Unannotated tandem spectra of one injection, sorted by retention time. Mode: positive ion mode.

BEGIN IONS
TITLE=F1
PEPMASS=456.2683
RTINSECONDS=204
121.0755 1
138.0283 3
299.1876 7
300.1933 2
359.2113 6
360.2160 1
396.2446 57
397.2484 17
398.2502 2
456.2678 100
END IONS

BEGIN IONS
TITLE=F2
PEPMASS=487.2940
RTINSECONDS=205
263.0339 51
264.0382 8
319.0998 72
320.1028 18
321.0998 3
375.1654 100
376.1681 28
377.1714 2
431.2293 11
432.2336 5
END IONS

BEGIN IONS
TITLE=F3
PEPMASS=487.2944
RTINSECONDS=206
263.0348 36
264.0389 7
319.0993 82
320.1034 17
337.1107 4
375.1651 100
376.1677 32
393.1761 3
431.2283 10
487.2986 3
END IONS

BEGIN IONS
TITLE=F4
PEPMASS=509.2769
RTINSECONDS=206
105.0403 3
397.1600 3
453.2135 11
454.2152 2
507.3276 48
509.2766 100
END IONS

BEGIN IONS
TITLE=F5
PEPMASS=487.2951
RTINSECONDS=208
263.0342 54
264.0366 10
319.1006 90
320.1037 18
354.2396 4
375.1643 100
376.1682 28
431.2348 7
432.2338 5
487.3004 6
END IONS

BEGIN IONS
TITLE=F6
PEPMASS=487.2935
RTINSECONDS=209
263.0340 44
264.0377 7
319.0990 77
320.1051 24
321.1253 5
354.2353 6
375.1649 100
376.1685 28
431.2305 14
487.2978 5
END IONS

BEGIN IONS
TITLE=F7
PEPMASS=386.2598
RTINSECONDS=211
97.0722 5
105.0413 6
125.0700 11
166.1389 5
206.0971 5
225.0273 6
226.2029 6
283.2522 12
325.2092 6
386.2600 100
END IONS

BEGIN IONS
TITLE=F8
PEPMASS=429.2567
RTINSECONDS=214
97.0349 4
109.0746 3
164.8988 3
309.2716 4
344.9763 5
369.2345 36
370.2361 10
371.2281 3
429.2548 100
END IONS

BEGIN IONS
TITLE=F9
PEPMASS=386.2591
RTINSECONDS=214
109.0766 5
283.2518 9
303.1796 5
324.3144 5
386.2606 100
END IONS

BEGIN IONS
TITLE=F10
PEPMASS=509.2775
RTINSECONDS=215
121.0402 5
205.1055 39
206.1141 10
237.1361 5
453.2120 16
507.3206 7
509.2769 100
END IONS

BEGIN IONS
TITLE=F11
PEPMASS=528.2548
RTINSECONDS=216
205.1048 22
206.1087 4
245.0995 10
246.0980 4
306.1237 3
359.1741 10
360.1774 5
375.1639 3
454.2924 3
528.2545 100
END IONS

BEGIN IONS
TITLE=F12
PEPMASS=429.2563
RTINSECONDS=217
93.0410 4
109.0751 4
369.2334 39
370.2332 12
429.2565 100
END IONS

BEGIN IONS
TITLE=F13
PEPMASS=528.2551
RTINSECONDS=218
205.1055 22
206.1104 4
245.1034 7
255.2191 3
306.1222 3
312.2817 2
359.1740 16
360.1776 4
375.1592 2
528.2549 100
END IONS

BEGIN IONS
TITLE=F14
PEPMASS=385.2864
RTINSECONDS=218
269.2539 2
283.2509 3
385.2862 100
END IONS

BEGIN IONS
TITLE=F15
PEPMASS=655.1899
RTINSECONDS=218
493.0956 11
595.1661 100
596.1733 43
597.1653 78
598.1689 23
599.1638 25
626.1539 12
628.1454 24
652.4207 11
655.1906 34
END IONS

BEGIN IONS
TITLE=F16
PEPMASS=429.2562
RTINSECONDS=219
93.0408 5
108.0625 5
133.0767 4
157.0792 5
369.2334 36
370.2389 14
371.2330 4
429.2561 100
END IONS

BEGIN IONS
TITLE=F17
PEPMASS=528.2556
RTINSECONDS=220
205.1048 22
206.1089 3
245.1019 9
255.2190 5
312.2780 9
313.2845 3
359.1755 16
360.1808 3
375.1642 5
528.2554 100
END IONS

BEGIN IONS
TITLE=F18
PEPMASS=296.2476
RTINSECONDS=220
72.0485 5
81.0382 5
85.9929 8
95.0556 5
109.0741 6
111.0529 4
142.0630 100
143.0676 7
223.1528 16
296.2478 54
END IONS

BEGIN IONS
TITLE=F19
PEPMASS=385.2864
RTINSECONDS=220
383.2635 7
385.2871 100
END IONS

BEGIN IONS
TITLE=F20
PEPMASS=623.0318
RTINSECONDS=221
331.9447 11
393.9650 21
413.9710 13
415.9673 12
455.9835 17
475.9901 20
477.9858 33
540.0046 88
558.0156 28
623.0316 100
END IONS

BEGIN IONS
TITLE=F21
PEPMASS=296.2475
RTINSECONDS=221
72.0475 4
85.9921 7
95.0558 3
125.0338 4
135.0926 3
142.0628 100
143.0664 7
163.1263 4
223.1532 12
296.2474 38
END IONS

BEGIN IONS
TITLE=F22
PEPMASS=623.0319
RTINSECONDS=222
331.9449 12
393.9646 22
413.9720 13
415.9679 13
455.9826 18
475.9907 21
477.9854 35
540.0043 93
558.0146 30
623.0316 100
END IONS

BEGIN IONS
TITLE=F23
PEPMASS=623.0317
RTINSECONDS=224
331.9452 11
393.9645 20
413.9720 12
415.9669 12
455.9836 18
475.9901 20
477.9866 33
540.0043 84
558.0151 28
623.0316 100
END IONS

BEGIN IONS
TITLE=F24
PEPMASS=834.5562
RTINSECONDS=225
100.0835 25
226.1642 10
254.1632 13
340.2515 13
381.2686 100
382.2722 24
453.3395 9
494.3573 9
706.5156 35
707.5170 13
END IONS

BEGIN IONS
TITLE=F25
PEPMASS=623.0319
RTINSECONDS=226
331.9448 10
393.9649 20
413.9713 13
415.9670 11
455.9835 17
475.9908 21
477.9859 33
540.0043 83
558.0150 27
623.0317 100
END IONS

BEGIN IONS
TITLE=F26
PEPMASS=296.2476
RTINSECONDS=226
72.0482 5
85.9930 8
95.0552 3
109.0738 3
135.0928 3
142.0628 100
143.0665 7
177.1442 3
223.1542 12
296.2473 40
END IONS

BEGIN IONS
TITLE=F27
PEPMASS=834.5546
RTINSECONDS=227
100.0836 20
226.1647 17
254.1616 7
340.2551 10
381.2680 100
382.2703 28
453.3419 8
494.3548 11
706.5112 39
707.5139 14
END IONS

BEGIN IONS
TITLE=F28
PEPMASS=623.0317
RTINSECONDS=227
393.9643 18
413.9722 10
415.9677 9
455.9835 16
475.9895 17
477.9856 31
540.0043 81
541.0065 9
558.0151 27
623.0317 100
END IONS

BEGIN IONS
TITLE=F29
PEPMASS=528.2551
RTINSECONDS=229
158.0498 3
161.0388 3
205.1053 40
206.1072 6
245.1037 10
306.1164 4
359.1790 11
360.1799 3
528.2570 100
END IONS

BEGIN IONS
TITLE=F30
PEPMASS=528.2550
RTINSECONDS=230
148.0146 1
205.1042 23
206.1105 2
245.1018 5
306.1198 6
359.1742 12
360.1823 1
361.1961 2
496.2269 1
528.2546 100
END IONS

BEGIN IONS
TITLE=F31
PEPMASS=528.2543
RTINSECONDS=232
191.0892 3
192.0435 3
205.1034 25
245.1002 10
306.1208 6
359.1732 10
360.1789 3
528.2552 100
END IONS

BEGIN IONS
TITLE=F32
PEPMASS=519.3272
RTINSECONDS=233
289.1639 10
457.3237 9
475.3336 10
501.3153 5
519.3258 100
END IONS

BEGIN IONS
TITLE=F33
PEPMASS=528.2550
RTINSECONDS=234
148.0126 2
192.0432 3
205.1048 19
206.1090 2
245.1010 7
306.1208 4
359.1751 9
360.1806 2
496.2178 4
528.2553 100
END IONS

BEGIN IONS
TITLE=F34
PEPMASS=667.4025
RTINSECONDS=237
207.0817 3
309.1076 3
413.1716 6
441.2056 4
495.2928 14
496.2870 6
663.4742 4
664.4805 4
667.4039 100
END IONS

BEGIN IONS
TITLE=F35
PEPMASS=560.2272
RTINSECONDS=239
179.9927 3
205.1040 11
224.0206 3
245.0988 8
338.0945 3
359.1748 7
360.1811 6
557.4479 5
558.2684 5
560.2275 100
END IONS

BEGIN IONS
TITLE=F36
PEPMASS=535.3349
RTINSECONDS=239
205.1047 26
243.1600 3
290.1583 5
311.2830 12
312.2868 6
517.2236 3
532.3274 4
532.3929 5
533.3886 3
535.3334 100
END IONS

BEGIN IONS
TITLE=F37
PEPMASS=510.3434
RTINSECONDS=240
155.0846 30
256.1521 3
268.1782 4
311.2845 100
312.2901 22
313.2867 4
430.3876 5
END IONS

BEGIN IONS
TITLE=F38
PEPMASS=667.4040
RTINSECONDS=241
311.2472 3
341.1705 4
342.1762 2
347.1875 12
413.1716 9
495.2872 19
496.2926 4
664.4651 2
665.3896 4
667.4040 100
END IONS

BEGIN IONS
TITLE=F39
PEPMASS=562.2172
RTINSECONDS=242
205.1053 23
206.1087 3
245.1010 7
246.1029 1
340.0844 2
359.1757 15
360.1788 3
526.2390 3
560.2264 18
562.2161 100
END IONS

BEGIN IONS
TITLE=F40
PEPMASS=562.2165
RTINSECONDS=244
205.1051 21
206.1086 4
245.1006 8
246.1036 1
340.0849 3
359.1761 14
360.1775 3
526.2383 3
560.2258 4
562.2161 100
END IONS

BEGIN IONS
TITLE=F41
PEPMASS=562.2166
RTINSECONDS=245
205.1051 27
206.1086 4
245.1008 9
246.1051 1
340.0840 3
359.1753 17
360.1790 4
526.2402 3
560.2266 1
562.2166 100
END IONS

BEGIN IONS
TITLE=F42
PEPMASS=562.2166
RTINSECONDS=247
205.1049 23
206.1083 4
245.1009 7
263.1100 1
340.0831 2
359.1751 15
360.1798 3
526.2382 3
527.2426 1
562.2161 100
END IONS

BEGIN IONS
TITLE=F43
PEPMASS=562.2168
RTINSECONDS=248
205.1054 24
206.1094 3
245.1009 9
246.1052 1
340.0837 4
342.0800 1
359.1758 16
360.1794 3
526.2368 3
562.2168 100
END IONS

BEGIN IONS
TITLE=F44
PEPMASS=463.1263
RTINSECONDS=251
207.0150 13
223.0478 64
224.0504 12
225.0276 88
226.0278 16
281.0390 27
284.9982 15
299.0510 100
300.0510 27
301.0486 17
END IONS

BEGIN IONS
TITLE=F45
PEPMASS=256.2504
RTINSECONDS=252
88.0463 8
102.0626 14
105.0411 7
116.0811 7
119.0590 7
133.0770 9
145.0775 7
147.0950 6
161.1114 14
256.2501 100
END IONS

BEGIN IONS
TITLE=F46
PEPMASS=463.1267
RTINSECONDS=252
207.0154 17
223.0481 58
224.0480 14
225.0274 83
226.0282 21
281.0385 31
284.9980 14
299.0509 100
300.0525 28
301.0483 15
END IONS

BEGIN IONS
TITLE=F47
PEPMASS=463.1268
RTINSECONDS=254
207.0160 19
223.0479 63
224.0483 16
225.0279 93
226.0287 19
281.0396 37
284.9979 15
299.0516 100
300.0510 29
301.0490 18
END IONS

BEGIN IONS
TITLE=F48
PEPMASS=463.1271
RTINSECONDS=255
207.0155 17
223.0480 58
224.0494 15
225.0278 93
226.0282 20
281.0399 32
284.9976 16
299.0516 100
300.0519 27
301.0513 20
END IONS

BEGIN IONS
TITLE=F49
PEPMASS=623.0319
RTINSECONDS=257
393.9640 20
413.9718 12
415.9658 12
455.9830 17
475.9901 18
477.9858 33
540.0040 85
541.0070 10
558.0156 27
623.0318 100
END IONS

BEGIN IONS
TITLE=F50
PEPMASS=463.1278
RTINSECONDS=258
207.0150 16
223.0479 53
225.0274 97
226.0312 18
281.0388 40
284.9966 12
299.0512 100
300.0518 31
301.0511 17
355.0603 12
END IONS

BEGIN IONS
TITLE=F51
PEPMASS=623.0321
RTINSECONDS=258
331.9449 8
393.9642 15
413.9715 9
415.9667 9
455.9831 14
475.9904 14
477.9855 27
540.0038 74
558.0150 24
623.0308 100
END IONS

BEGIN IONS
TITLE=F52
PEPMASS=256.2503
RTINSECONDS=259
69.0353 12
81.0384 9
88.0471 11
93.0411 12
95.0547 9
102.0641 9
107.0571 11
109.0740 11
149.1121 11
256.2501 100
END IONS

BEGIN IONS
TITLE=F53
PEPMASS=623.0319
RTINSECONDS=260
331.9440 9
393.9642 17
413.9716 12
415.9673 11
455.9840 15
475.9904 18
477.9858 31
540.0046 79
558.0147 26
623.0317 100
END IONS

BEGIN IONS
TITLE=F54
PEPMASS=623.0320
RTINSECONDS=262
393.9651 18
413.9723 10
415.9677 12
455.9834 16
475.9906 18
477.9859 34
540.0043 88
541.0079 10
558.0150 28
623.0316 100
END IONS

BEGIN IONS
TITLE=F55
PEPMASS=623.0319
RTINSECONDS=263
393.9647 20
413.9711 13
415.9676 13
455.9832 18
475.9904 20
477.9853 34
540.0045 90
541.0068 11
558.0155 31
623.0322 100
END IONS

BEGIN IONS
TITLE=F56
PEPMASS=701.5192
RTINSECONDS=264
367.1876 1
368.1924 1
373.2047 14
374.2070 4
643.4740 1
701.5192 100
END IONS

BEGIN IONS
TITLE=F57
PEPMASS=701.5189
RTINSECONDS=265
373.2057 5
374.2063 2
701.5197 100
END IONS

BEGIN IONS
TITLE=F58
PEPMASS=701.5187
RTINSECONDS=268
373.2049 1
701.5187 100
END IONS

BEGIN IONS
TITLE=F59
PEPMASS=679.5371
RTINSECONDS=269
83.0536 14
85.0336 29
111.0529 22
115.0848 100
131.0617 13
137.0721 40
163.0905 11
225.1693 9
273.1721 10
423.3192 10
END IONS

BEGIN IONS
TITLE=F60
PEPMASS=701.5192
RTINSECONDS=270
701.5185 100
END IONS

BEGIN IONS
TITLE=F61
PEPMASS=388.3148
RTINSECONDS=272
93.0415 2
103.0248 4
121.0392 100
122.0413 8
138.0671 11
149.0013 9
288.2265 2
343.1861 8
386.2598 5
388.3156 10
END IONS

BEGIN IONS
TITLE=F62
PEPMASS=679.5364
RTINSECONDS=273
83.0545 15
85.0342 22
111.0523 11
115.0850 100
116.0886 17
131.0592 9
137.0724 38
163.0927 21
225.1690 14
349.2036 22
END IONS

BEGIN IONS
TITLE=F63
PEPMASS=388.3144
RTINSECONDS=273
91.0238 2
97.0738 2
103.0270 4
121.0392 100
122.0427 9
138.0676 15
149.0017 4
343.1828 3
386.2638 2
388.3138 13
END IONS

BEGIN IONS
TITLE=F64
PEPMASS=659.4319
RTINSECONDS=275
109.0740 100
119.0596 18
135.0563 16
145.0773 18
147.0586 24
149.0735 25
157.0790 34
185.1154 16
197.1118 18
199.1302 27
END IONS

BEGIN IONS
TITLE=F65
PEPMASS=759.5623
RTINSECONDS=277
177.1031 1
697.1835 1
698.2117 1
759.5613 100
END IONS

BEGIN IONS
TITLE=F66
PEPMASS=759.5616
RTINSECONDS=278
697.1915 1
759.5619 100
END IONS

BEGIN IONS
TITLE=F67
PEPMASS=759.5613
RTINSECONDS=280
115.0861 1
759.5619 100
END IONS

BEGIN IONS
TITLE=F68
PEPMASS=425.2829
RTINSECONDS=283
114.1021 9
156.0722 5
167.0842 8
315.1137 7
425.2833 100
END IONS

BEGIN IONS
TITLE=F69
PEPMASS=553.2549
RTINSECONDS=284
107.0573 4
109.0707 4
205.1442 4
419.1810 11
551.2662 16
551.3515 4
553.2571 100
END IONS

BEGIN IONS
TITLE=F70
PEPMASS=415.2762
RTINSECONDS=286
93.0382 5
159.0930 6
163.1268 5
207.1184 7
257.1747 7
288.1950 25
355.2227 5
413.2729 7
413.3206 6
415.2766 100
END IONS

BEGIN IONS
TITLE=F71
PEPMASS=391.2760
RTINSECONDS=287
95.0218 2
95.0542 3
149.0011 21
185.1138 3
225.0264 3
251.0347 10
252.0395 3
321.2228 4
322.2259 3
391.2744 100
END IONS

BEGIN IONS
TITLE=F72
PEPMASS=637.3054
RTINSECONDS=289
147.0940 7
337.0148 25
393.0799 32
525.1768 36
526.1813 12
552.2712 6
581.2418 100
582.2454 34
583.2507 6
637.3052 30
END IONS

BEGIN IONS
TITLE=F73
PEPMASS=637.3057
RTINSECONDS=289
147.0946 6
337.0149 28
393.0798 34
469.1137 9
525.1781 41
526.1829 10
581.2417 100
582.2455 33
583.2487 7
637.3052 30
END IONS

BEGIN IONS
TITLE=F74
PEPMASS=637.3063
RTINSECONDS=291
147.0942 7
337.0153 33
393.0802 36
394.0837 6
469.1149 8
525.1784 41
526.1821 12
581.2419 100
582.2452 34
637.3055 31
END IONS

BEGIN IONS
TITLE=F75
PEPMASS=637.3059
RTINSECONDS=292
147.0943 9
337.0152 36
393.0803 40
394.0834 7
469.1139 10
525.1783 42
526.1817 12
581.2420 100
582.2451 34
637.3058 28
END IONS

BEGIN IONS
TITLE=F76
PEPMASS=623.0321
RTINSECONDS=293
331.9449 10
393.9651 17
413.9711 12
415.9666 11
455.9841 14
475.9902 18
477.9862 32
540.0049 82
558.0160 27
623.0318 100
END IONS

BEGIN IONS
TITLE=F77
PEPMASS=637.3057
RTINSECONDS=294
147.0940 7
337.0148 34
393.0801 38
394.0834 7
469.1144 9
525.1782 41
526.1819 11
581.2417 100
582.2452 34
637.3055 27
END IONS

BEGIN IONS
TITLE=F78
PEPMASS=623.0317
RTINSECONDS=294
393.9645 19
413.9719 11
415.9664 11
455.9829 15
475.9896 18
477.9862 33
540.0039 80
541.0076 10
558.0150 28
623.0317 100
END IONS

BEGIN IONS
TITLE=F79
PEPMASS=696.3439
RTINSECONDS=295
337.0137 5
393.0789 9
525.1774 12
581.2424 54
582.2446 15
637.3066 34
638.3087 12
659.2886 100
660.2911 20
677.2986 3
END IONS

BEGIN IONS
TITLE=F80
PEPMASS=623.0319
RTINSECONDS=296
331.9450 10
393.9647 17
413.9723 12
415.9674 11
455.9835 16
475.9908 18
477.9855 29
540.0043 82
558.0150 26
623.0316 100
END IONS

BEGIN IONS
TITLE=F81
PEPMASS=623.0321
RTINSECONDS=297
393.9650 19
413.9708 10
415.9662 11
455.9825 17
475.9902 18
477.9851 32
540.0040 81
541.0068 10
558.0153 25
623.0316 100
END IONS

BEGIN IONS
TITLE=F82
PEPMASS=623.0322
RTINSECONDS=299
331.9440 10
393.9640 20
413.9717 13
415.9666 12
455.9834 17
475.9905 20
477.9859 36
540.0042 85
558.0150 28
623.0315 100
END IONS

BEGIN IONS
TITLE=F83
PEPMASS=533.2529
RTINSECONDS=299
284.9984 4
355.0617 6
500.2173 9
501.2225 4
505.2556 8
506.2603 4
515.2419 100
516.2458 41
517.2466 7
533.2521 91
END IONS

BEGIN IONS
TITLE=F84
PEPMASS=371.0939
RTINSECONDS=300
73.0139 23
167.0350 12
266.9857 41
268.9660 28
281.0392 18
283.0200 16
284.9986 100
285.9984 27
286.9967 17
299.0500 43
END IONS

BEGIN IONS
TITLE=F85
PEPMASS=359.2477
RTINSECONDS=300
95.0567 3
103.0284 2
105.0418 100
106.0448 8
122.0706 12
123.0735 2
148.0521 6
204.1197 2
232.1541 2
359.2502 6
END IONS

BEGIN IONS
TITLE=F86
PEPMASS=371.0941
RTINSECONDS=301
73.0139 18
167.0350 13
266.9865 39
268.9685 26
281.0382 12
284.9978 100
286.0002 14
286.9972 14
299.0504 38
303.0089 12
END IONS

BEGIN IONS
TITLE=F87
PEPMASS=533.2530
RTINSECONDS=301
223.0484 17
225.0272 19
284.9977 27
299.0518 20
355.0618 35
505.2529 9
507.2731 10
515.2418 100
516.2452 42
533.2524 92
END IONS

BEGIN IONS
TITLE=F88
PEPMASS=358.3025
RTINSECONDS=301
79.0217 3
103.0258 4
105.0418 100
106.0454 7
122.0711 16
148.0538 6
190.1041 2
204.1196 3
218.1372 2
358.3023 25
END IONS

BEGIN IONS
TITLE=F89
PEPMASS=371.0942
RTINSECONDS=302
73.0135 24
91.0271 12
266.9863 42
268.9671 27
281.0385 16
283.0175 12
284.9977 100
285.9984 23
286.9968 13
299.0504 46
END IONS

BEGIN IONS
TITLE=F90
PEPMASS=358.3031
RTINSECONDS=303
83.0548 3
103.0271 4
105.0421 100
106.0458 10
121.0756 3
122.0710 16
123.0732 2
148.0541 4
285.9978 3
358.3023 18
END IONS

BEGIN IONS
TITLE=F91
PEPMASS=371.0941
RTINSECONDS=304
73.0141 25
266.9858 35
268.9665 28
281.0390 14
283.0200 13
284.9977 100
285.9993 22
286.9968 12
299.0497 32
303.0089 10
END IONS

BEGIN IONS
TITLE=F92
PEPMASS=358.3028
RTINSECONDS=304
103.0264 4
105.0419 100
106.0456 7
121.0757 3
122.0706 16
123.0743 3
148.0531 7
204.1206 3
285.9974 2
358.3034 22
END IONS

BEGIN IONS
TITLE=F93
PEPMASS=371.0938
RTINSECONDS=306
73.0137 27
266.9871 46
267.9841 13
268.9670 30
281.0367 14
284.9982 100
285.9988 20
286.9983 12
299.0506 41
303.0097 12
END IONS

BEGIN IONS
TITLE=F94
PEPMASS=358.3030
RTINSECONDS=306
81.0366 2
83.0534 3
97.0720 2
105.0420 100
106.0450 11
122.0701 21
123.0733 2
148.0533 6
286.0024 3
358.3022 22
END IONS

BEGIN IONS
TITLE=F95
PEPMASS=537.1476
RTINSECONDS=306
223.0480 58
225.0271 45
266.9868 24
284.9984 73
285.9992 25
299.0511 67
355.0612 100
356.0627 41
357.0591 26
535.2690 91
END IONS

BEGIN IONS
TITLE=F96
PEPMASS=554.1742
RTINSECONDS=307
223.0477 100
224.0475 20
225.0271 59
281.0398 27
284.9980 42
299.0502 79
301.0490 16
355.0624 99
356.0626 31
357.0599 18
END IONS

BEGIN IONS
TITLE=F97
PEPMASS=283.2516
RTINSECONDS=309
81.0377 43
83.0537 39
88.0464 100
95.0561 47
97.0709 42
107.0577 56
109.0733 49
121.0747 69
134.0731 44
135.0921 76
END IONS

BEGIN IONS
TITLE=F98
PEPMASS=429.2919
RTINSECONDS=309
105.0413 15
119.0591 10
126.0121 22
133.0771 8
145.0769 10
147.0955 8
193.0999 8
302.2067 14
303.2179 8
429.2914 100
END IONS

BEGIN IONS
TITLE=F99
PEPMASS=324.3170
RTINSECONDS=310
83.0538 7
88.0812 16
142.0984 11
156.1168 17
170.1337 14
184.1524 16
198.1670 13
212.1850 10
254.2342 7
324.3165 100
END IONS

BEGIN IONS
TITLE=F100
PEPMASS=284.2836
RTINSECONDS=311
88.0452 11
95.0550 4
97.0732 6
102.0635 11
107.0591 4
121.0736 6
149.1078 4
240.2572 6
282.2073 9
284.2824 100
END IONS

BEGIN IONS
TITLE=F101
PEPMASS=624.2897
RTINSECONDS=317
393.9647 3
413.9707 2
455.9838 2
475.9901 3
477.9865 4
540.0043 12
545.2526 2
558.0160 4
605.2747 2
622.0287 100
END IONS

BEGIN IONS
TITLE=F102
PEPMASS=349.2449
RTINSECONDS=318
105.0422 17
121.0748 15
143.0619 15
156.0611 16
157.0677 24
170.0759 100
171.0809 15
184.0936 18
226.1427 25
307.2199 19
END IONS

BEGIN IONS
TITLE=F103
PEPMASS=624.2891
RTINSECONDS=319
393.9641 3
413.9703 2
455.9837 3
475.9907 3
477.9854 5
540.0042 12
545.2543 4
558.0149 4
605.2763 3
622.0289 100
END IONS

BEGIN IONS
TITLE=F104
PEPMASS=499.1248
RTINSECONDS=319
163.0501 20
225.0275 11
237.0630 10
238.0599 9
239.0637 7
249.1354 13
361.0259 11
381.2947 7
497.3546 7
499.1233 100
END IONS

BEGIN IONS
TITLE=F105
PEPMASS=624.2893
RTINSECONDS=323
393.9646 3
455.9835 3
475.9910 3
477.9858 5
540.0043 12
545.2535 6
546.2559 2
558.0152 4
605.2756 4
622.0287 100
END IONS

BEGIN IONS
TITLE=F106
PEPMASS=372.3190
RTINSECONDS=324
95.0578 3
105.0420 100
106.0459 8
122.0705 18
123.0724 4
145.0779 3
148.0536 4
266.9871 3
316.2563 2
372.3184 32
END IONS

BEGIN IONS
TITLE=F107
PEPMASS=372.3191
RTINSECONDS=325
95.0563 3
97.0730 3
103.0262 3
105.0417 100
106.0455 9
121.0753 3
122.0708 25
148.0539 3
285.0012 3
372.3191 30
END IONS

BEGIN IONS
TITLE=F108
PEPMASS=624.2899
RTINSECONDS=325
393.9643 3
413.9709 2
415.9673 2
455.9831 2
475.9898 3
477.9861 5
540.0040 12
545.2532 2
558.0153 4
622.0286 100
END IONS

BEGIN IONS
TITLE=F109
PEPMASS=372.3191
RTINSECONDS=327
95.0558 2
103.0261 4
105.0418 100
106.0458 9
122.0710 20
123.0746 3
148.0546 4
190.1042 3
204.1211 2
372.3192 26
END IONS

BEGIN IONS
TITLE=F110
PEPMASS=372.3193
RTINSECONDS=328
79.0225 2
95.0566 2
103.0256 4
105.0419 100
106.0457 8
122.0714 22
148.0533 6
232.1555 2
316.2549 2
372.3190 30
END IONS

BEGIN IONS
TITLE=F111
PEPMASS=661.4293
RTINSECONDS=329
177.0689 80
178.0714 10
207.0821 100
253.1268 21
283.1408 31
521.3226 15
553.3515 24
597.3788 10
629.3998 35
630.4086 12
END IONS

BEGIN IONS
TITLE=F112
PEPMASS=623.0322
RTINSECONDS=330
331.9457 11
393.9646 21
413.9719 13
415.9669 13
455.9833 19
475.9904 21
477.9867 36
540.0045 89
558.0156 28
623.0317 100
END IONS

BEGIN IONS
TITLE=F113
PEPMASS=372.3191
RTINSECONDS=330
95.0568 2
103.0266 3
105.0420 100
106.0456 7
121.0742 3
122.0703 21
123.0738 3
148.0531 4
218.1390 3
372.3196 29
END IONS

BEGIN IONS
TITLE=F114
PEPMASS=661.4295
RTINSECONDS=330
177.0685 100
178.0717 8
207.0819 79
253.1273 21
283.1401 28
521.3209 9
553.3475 19
597.3774 14
629.4008 28
630.4028 17
END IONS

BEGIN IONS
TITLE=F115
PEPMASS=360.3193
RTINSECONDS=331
79.0210 3
85.0707 2
103.0262 6
105.0417 100
106.0451 10
122.0707 16
123.0738 2
177.0682 2
256.2508 6
360.3184 37
END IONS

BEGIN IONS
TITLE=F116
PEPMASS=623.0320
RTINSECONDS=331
331.9449 13
393.9638 23
413.9717 16
415.9667 13
455.9832 20
475.9905 21
477.9859 37
540.0041 92
558.0156 30
623.0313 100
END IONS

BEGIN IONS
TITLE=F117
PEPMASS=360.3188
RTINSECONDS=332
79.0220 2
95.0556 1
103.0265 2
105.0419 100
106.0457 8
122.0709 20
123.0748 2
177.0676 1
256.2504 5
360.3193 32
END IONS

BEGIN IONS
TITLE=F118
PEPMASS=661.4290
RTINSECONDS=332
177.0688 100
178.0713 11
207.0819 94
253.1268 25
283.1388 30
521.3196 11
553.3469 22
597.3771 14
629.4033 34
630.4072 15
END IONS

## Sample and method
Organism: Moorena bouillonii
Instrument: impact HD
Extract: dichloromethane-methanol (2:1)
Setting: Solomon Islands
Material: cyanobacterial biomass
Shrimp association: nonshrimp
Dataset: Moorena bouillonii extracts
MassIVE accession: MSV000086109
